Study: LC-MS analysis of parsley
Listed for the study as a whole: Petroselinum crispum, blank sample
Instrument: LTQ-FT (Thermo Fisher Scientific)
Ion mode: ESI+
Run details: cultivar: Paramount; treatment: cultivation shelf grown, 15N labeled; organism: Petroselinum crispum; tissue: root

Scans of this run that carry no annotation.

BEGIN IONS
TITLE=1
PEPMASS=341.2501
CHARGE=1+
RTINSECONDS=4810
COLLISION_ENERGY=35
323.2585 100
247.3065 5
135.0438 4
END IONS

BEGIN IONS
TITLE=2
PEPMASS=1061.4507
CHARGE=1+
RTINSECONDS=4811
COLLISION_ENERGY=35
1043.6066 100
1042.5779 46
769.1207 29
1025.6460 21
621.4435 20
912.4645 15
895.5668 15
751.4191 15
913.4952 14
603.3440 10
930.3643 10
405.2748 8
345.2903 8
620.3533 7
END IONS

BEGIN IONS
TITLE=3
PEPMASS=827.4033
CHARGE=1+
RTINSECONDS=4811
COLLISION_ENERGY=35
809.4412 100
795.7007 51
679.3903 35
808.2982 32
794.8290 23
569.3149 23
707.2436 22
629.7997 20
697.4007 16
791.3663 15
759.4631 14
733.6641 12
557.6395 11
822.0245 11
END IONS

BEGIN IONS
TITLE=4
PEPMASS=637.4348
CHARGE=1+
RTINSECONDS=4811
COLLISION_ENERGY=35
619.5617 100
618.6476 10
423.4753 4
587.7031 4
END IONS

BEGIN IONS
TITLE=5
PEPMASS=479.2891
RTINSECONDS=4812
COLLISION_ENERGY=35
337.3832 100
461.3049 97
451.3766 9
263.2814 8
333.3434 6
443.4086 5
417.4710 4
285.2870 4
307.2960 4
343.2574 4
347.3197 3
END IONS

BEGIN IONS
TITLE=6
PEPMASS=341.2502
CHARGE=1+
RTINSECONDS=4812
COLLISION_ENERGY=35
323.2388 100
120.9653 4
305.3261 3
135.1283 3
END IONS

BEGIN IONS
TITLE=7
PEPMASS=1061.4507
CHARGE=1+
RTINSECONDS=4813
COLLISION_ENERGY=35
1043.4937 100
1042.6024 48
769.3475 29
913.5909 25
1025.5452 16
895.6641 15
475.2111 13
768.4297 13
621.4266 13
603.3258 11
751.3900 9
405.3416 9
877.4642 8
931.5310 7
END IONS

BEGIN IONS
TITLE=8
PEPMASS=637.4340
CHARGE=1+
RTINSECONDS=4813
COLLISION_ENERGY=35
619.5757 100
618.7836 24
587.4915 6
423.3994 4
427.4431 4
425.4757 3
605.5225 3
END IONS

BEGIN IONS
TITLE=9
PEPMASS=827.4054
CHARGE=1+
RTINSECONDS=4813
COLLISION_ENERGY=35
809.0834 100
795.5992 97
809.7758 63
791.4973 40
697.2076 20
678.5646 18
517.5762 17
311.3767 16
765.5468 15
661.4774 15
799.8815 14
783.6931 13
707.5504 12
640.9461 11
END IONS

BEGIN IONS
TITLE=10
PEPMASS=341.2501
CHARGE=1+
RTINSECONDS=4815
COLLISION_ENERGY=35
323.2657 100
247.2581 4
135.0936 3
END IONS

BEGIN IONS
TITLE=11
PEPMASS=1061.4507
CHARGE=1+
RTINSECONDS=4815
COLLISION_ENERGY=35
1043.4822 100
1042.5676 72
405.3380 24
769.5308 23
751.5317 22
913.6226 22
603.4142 21
768.5162 17
1025.7620 16
895.6188 16
1024.9573 15
931.5985 13
621.3906 11
475.3231 10
END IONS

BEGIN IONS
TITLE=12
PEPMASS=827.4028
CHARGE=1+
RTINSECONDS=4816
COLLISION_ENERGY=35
809.0563 100
795.7561 63
809.7772 36
795.0892 17
679.7314 11
791.8818 11
782.3536 10
689.4101 9
547.4246 9
683.9416 9
585.6833 8
785.7454 8
515.5811 8
469.2900 7
END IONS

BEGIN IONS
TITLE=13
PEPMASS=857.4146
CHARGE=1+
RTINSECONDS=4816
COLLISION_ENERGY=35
839.5566 100
695.5533 34
838.7102 33
727.5009 28
547.5858 20
709.4763 13
781.7117 11
780.9771 6
825.7076 5
821.4409 4
694.3255 3
793.5417 3
END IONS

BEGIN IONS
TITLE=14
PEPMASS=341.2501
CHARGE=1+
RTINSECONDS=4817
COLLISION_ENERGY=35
323.2524 100
247.3055 5
121.1128 4
135.1668 4
305.3065 3
END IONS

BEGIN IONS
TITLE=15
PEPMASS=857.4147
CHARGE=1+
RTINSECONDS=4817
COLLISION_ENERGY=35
839.4883 100
695.5062 46
727.4673 25
838.6099 24
547.3976 17
709.5650 14
781.5129 9
825.5558 5
726.8196 4
677.4727 4
708.5883 4
694.4909 4
END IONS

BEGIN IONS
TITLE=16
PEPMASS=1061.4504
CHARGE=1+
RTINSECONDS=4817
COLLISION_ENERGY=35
1043.5446 100
1042.5969 47
769.4164 33
913.6467 21
768.2860 18
405.3557 17
1025.6018 16
912.5392 15
621.2914 14
603.5458 14
751.6097 13
1024.6250 13
895.7466 12
750.8024 11
END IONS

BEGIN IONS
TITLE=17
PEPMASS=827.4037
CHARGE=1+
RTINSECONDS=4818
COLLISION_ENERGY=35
809.4471 100
795.5347 65
808.5253 46
697.4163 25
534.6361 20
733.6165 17
679.5643 15
597.2361 14
745.6138 12
643.9722 11
791.7552 11
767.7480 10
791.0227 10
633.4146 10
END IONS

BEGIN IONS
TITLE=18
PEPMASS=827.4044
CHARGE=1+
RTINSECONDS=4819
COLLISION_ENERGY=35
809.6031 100
795.6243 47
791.4828 28
808.4759 24
733.4524 15
697.5019 9
679.6240 9
423.6927 8
533.3177 8
687.1713 8
805.4841 8
367.1390 8
643.3573 7
753.4688 7
END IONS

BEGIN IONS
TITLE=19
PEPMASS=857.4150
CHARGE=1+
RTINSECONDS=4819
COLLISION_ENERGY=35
839.6264 100
838.6202 48
727.4844 47
695.6870 40
547.4614 19
709.4739 18
781.5677 16
726.4266 6
694.4774 5
691.5492 5
825.5172 4
677.4702 4
728.3510 3
581.4671 3
END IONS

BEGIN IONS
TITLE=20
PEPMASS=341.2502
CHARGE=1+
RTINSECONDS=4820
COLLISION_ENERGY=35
323.2765 100
247.2890 5
135.0501 4
120.9812 3
END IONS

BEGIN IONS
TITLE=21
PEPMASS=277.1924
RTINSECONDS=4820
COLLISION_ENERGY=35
259.2085 100
192.0921 25
191.0712 24
249.2347 21
179.1461 21
231.2448 19
193.1759 16
177.1608 13
221.1390 9
235.2011 9
233.1747 7
151.0937 5
146.9417 4
161.0987 4
END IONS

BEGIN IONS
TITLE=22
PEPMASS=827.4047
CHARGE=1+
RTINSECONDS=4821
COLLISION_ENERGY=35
809.4977 100
795.5402 35
808.3783 32
791.5355 26
661.3076 14
311.2054 12
696.4471 11
411.2682 10
643.3585 10
584.8635 10
714.8903 10
528.9328 8
691.4598 8
499.4818 7
END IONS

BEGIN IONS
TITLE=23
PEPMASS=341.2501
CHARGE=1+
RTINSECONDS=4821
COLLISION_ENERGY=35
323.3363 100
247.2550 5
135.0559 4
305.3064 4
END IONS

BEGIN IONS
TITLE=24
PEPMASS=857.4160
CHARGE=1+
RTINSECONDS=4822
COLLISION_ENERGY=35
839.6129 100
838.5804 36
695.4824 32
727.4503 24
709.3130 22
547.4646 17
781.5460 10
726.8189 8
END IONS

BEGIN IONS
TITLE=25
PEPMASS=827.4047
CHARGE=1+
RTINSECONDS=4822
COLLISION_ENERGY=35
809.3524 100
810.4431 27
795.5730 25
791.5899 13
277.0475 13
697.2681 10
625.5216 9
792.5687 8
661.5547 8
796.6385 8
733.2438 8
515.2841 7
557.6190 7
311.1260 6
END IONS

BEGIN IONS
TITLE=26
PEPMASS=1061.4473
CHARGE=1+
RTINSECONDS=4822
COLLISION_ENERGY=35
1043.5343 100
1042.4120 39
913.3270 36
751.3077 15
1025.5403 14
769.2874 13
620.9912 13
895.5664 11
931.5374 10
621.6178 10
768.3579 9
493.5255 6
475.4209 6
405.3885 5
END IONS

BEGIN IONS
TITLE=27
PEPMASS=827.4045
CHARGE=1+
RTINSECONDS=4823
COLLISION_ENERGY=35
809.5005 100
808.6674 40
795.3768 27
791.3525 20
697.3247 17
790.5363 13
371.3288 12
481.3997 12
679.2435 11
515.5005 10
763.5756 9
661.4980 8
311.1894 8
499.3803 8
END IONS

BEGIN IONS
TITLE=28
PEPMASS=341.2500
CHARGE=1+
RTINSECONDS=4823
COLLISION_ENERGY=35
323.2977 100
247.2383 5
135.1399 4
305.3108 3
121.1082 3
END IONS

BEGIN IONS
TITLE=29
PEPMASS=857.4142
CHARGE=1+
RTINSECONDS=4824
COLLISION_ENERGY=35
839.5677 100
695.5231 37
838.7311 37
727.5478 30
547.4968 26
709.6025 24
781.5658 19
677.4382 8
825.6523 5
691.5155 4
847.8061 3
708.5235 3
829.4555 3
705.5650 3
END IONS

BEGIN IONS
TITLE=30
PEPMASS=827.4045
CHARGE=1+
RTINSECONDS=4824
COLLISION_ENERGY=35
809.3260 100
810.3900 55
791.4897 25
795.7505 21
796.3922 14
792.6423 12
311.3204 11
644.6257 10
643.7740 10
481.4509 10
661.4941 9
765.4772 8
521.5233 8
763.7911 8
END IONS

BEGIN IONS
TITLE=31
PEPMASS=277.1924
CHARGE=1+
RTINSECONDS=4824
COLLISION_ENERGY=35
259.2058 100
191.0737 26
249.2819 26
179.1051 26
192.1413 22
193.0601 19
231.1984 18
177.0392 13
235.2837 11
221.2020 8
151.1104 5
146.9944 4
207.2196 4
233.2748 4
END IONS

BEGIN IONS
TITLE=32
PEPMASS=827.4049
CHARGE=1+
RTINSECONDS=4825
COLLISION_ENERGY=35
809.6283 100
808.6939 78
791.4460 33
795.5386 28
661.5515 16
311.1009 15
277.2592 15
643.6910 14
615.6075 13
453.5549 12
773.3690 11
762.0560 11
331.2463 10
483.4904 10
END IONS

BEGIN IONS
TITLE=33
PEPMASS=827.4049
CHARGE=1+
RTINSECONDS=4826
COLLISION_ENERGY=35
809.3823 100
810.3893 33
791.4743 23
679.3893 11
796.7258 11
643.6872 9
697.3342 8
539.5751 7
277.1579 6
647.2347 6
515.5751 5
311.1335 5
792.4575 5
410.3442 5
END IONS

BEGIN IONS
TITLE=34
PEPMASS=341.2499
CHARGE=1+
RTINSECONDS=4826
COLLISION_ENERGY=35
323.2362 100
247.2493 5
135.0483 4
121.0987 4
END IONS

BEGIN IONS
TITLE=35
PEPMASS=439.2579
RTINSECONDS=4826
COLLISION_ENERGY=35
407.3608 100
421.3542 9
393.4401 8
420.3012 6
389.4463 3
241.1686 3
END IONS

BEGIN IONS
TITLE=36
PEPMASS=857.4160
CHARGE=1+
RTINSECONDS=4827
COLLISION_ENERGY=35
839.6109 100
838.5842 33
695.5775 18
547.4594 18
727.1146 14
709.4790 13
781.4744 13
727.7194 10
694.5154 6
821.5138 4
511.5854 3
793.4147 3
825.4539 3
END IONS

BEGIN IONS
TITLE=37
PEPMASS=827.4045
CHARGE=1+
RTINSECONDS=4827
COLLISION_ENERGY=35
809.4196 100
808.4544 33
790.9305 32
679.4348 20
276.9305 18
795.5623 14
661.3734 13
521.7610 8
770.0646 8
369.4078 8
569.5134 7
383.4687 7
381.2718 7
311.2820 7
END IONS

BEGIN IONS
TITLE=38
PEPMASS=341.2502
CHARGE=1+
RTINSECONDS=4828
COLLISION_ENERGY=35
323.2659 100
247.2766 6
121.0969 4
135.1268 4
END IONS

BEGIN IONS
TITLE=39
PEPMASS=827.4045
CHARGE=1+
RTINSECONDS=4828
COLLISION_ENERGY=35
809.3011 100
810.4084 40
791.4339 17
795.6357 16
796.5695 10
481.3905 9
311.2029 9
516.8918 8
661.7990 8
643.4755 7
277.2061 7
792.5284 5
782.3771 5
698.6127 5
END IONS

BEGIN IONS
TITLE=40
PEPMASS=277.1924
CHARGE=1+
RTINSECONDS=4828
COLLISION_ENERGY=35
259.2788 100
191.0663 27
179.1447 24
192.1567 23
249.3010 21
231.2703 16
193.1748 16
177.0323 13
235.2068 9
221.2281 8
233.2732 5
151.1171 5
147.0289 4
205.2342 4
END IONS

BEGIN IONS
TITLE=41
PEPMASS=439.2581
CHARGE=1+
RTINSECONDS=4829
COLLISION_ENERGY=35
407.2576 100
421.3802 8
393.3379 8
420.2946 5
389.4355 3
END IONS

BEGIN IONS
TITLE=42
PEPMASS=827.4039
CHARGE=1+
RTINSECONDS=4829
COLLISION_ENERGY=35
809.3669 100
808.4272 48
751.7474 19
794.8006 14
795.6436 14
697.3807 13
791.6544 12
679.0634 12
411.4232 9
481.2062 8
761.2419 8
661.5773 8
513.4127 8
311.0672 7
END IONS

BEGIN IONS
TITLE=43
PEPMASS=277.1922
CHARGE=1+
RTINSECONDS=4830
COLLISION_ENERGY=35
259.2269 100
191.0038 28
179.1686 23
249.1910 23
192.0863 23
231.1878 18
193.1186 17
177.0898 12
235.1954 9
147.0304 8
221.2744 6
151.1115 4
233.2795 4
165.0633 3
END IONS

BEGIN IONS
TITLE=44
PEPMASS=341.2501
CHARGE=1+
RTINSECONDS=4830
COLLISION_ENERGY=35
323.2625 100
247.2566 4
135.1245 4
END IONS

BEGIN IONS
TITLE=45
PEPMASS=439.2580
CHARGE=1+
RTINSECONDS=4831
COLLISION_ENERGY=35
407.3345 100
421.3739 10
393.3702 9
420.3594 6
389.4319 4
241.2373 3
211.1149 3
END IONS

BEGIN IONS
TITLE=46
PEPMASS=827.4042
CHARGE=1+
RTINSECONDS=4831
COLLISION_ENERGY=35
809.4935 100
808.4623 25
791.4306 23
795.6701 18
277.1748 12
697.7388 10
661.4268 8
690.7372 8
419.1661 7
647.5561 7
783.9737 7
696.6242 6
431.2488 6
790.3599 6
END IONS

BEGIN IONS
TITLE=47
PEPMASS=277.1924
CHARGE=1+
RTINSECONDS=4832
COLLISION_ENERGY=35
259.1784 100
179.1548 26
191.1157 25
249.2727 21
192.0519 20
193.0767 19
231.1990 17
177.1148 11
235.1705 9
221.1630 7
147.0146 6
151.1064 5
233.1597 4
205.1160 4
END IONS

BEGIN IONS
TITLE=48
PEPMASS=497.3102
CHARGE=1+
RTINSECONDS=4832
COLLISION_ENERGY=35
335.4044 100
479.4480 87
461.4820 35
443.4468 33
369.3280 25
261.2634 21
351.3994 18
243.3032 14
478.5263 11
387.3708 10
469.3182 10
315.3166 9
333.3995 9
327.2984 9
END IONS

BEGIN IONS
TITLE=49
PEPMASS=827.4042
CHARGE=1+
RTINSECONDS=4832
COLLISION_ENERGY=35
809.2568 100
810.4507 44
791.5131 25
277.1109 17
795.6401 13
615.5046 7
679.3126 7
661.5806 6
515.7498 6
467.0083 5
697.5389 5
557.6111 5
753.9858 4
551.5912 4
END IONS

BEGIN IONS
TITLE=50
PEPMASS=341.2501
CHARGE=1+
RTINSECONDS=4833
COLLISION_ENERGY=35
323.2630 100
135.0365 4
END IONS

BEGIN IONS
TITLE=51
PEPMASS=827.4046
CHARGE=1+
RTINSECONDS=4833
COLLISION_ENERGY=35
809.3490 100
808.4285 41
791.5671 13
795.6886 11
696.5512 10
467.3267 9
276.1812 9
277.1178 9
643.3443 7
642.2437 7
387.1970 6
633.6497 6
679.5187 6
810.0261 5
END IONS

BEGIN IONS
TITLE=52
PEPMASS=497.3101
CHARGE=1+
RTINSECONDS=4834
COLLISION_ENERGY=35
335.4119 100
479.3634 79
443.4549 29
461.4329 26
351.4027 19
261.2576 17
369.3281 16
387.4017 11
333.3190 10
327.3240 8
341.3960 8
243.2543 7
303.2604 7
377.3466 7
END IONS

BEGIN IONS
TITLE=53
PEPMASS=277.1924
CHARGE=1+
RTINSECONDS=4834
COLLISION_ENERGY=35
259.2123 100
191.0681 25
249.3020 25
179.0644 23
192.0189 23
193.0348 20
231.2378 16
177.0899 13
235.1796 10
221.2390 8
146.9901 8
151.0416 7
233.1775 4
149.1069 4
END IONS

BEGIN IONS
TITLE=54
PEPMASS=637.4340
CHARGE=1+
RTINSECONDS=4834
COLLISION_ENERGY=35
619.4748 100
587.5945 22
618.7678 21
604.5428 18
411.4606 7
605.5330 7
586.9400 6
END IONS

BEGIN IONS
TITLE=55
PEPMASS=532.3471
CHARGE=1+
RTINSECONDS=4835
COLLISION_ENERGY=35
497.5147 100
353.2827 72
514.3950 32
496.8576 29
515.2885 25
513.6151 18
335.2631 12
476.5333 10
371.8405 10
524.2149 8
420.2005 7
446.9680 7
458.7389 6
482.2763 5
END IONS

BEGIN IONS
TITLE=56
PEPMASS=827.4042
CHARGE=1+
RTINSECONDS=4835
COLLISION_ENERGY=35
809.4016 100
808.3043 40
791.5869 10
499.2913 10
679.4727 10
277.1666 9
696.8860 7
620.2952 6
647.6789 6
765.4357 5
409.4019 5
767.9977 5
697.6557 5
569.9787 5
END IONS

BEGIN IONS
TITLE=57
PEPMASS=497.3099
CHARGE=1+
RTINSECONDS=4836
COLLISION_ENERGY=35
335.3735 100
479.4345 61
443.3956 32
461.4437 27
369.3223 19
351.2904 17
261.2987 16
243.2831 10
478.7276 9
303.3439 8
259.2557 8
171.1996 7
159.1063 7
387.3991 6
END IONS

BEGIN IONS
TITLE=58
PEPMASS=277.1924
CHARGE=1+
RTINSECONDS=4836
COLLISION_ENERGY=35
259.2325 100
191.0479 26
179.0289 25
192.0977 24
193.1237 18
231.2089 15
177.0349 11
147.0493 8
235.2490 7
233.2305 6
221.2830 6
151.0771 5
165.0653 4
161.0558 4
END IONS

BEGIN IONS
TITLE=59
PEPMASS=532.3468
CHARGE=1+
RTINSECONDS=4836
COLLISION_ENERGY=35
497.3689 100
353.3094 52
514.5716 30
515.4383 16
487.4802 11
486.1636 8
459.0176 7
473.2264 6
261.0430 6
503.0532 6
448.2946 5
335.3861 5
523.4253 5
379.3721 5
END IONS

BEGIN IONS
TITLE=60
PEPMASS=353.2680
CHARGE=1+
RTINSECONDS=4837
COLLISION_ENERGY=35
261.2344 100
335.2802 51
243.2114 33
279.2849 8
163.1346 6
173.2235 5
317.2602 5
187.0922 5
177.0440 4
159.0888 3
END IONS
